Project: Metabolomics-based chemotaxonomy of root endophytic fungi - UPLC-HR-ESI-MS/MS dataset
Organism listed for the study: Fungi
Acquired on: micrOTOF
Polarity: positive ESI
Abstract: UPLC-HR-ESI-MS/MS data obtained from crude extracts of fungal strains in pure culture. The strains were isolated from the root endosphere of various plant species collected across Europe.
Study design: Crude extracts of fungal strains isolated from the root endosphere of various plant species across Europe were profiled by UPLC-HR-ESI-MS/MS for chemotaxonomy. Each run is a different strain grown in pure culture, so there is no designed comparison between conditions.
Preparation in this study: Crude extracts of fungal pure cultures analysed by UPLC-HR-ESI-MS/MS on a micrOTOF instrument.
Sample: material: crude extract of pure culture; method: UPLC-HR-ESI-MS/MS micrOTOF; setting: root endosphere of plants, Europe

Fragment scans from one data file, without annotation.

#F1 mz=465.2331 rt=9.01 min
large (above 50% of base peak): 95.0782	95.0844	97.0952	136.0640	136.0714	164.0970. medium (15-50%): 95.0720	95.0906	96.0840	97.0889	97.1014	107.0505	111.0762	111.0829	111.0896	111.8741	136.0789	137.0957	140.9822	155.0642	164.0888	164.1051	207.0027	213.9589	213.9682	251.1382	251.1483	399.1448.

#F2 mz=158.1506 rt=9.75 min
large (above 50% of base peak): 100.0714	100.0778. medium (15-50%): 100.0651	100.0841. small (below 15%): 98.0487	98.0550	98.0613	98.0676	100.0397	128.0731	128.0803	128.0874	128.0946	141.0577	141.0652	141.0727	141.0803	145.9340	145.9417.

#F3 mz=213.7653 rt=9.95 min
large (above 50% of base peak): 130.0789	131.0877	143.0864	145.0990	156.0861	157.0875. medium (15-50%): 100.0714	105.0622	106.0736	129.0668	141.0652	142.0778	148.9647	153.0777	155.0800	166.0798	169.0971	171.1016.
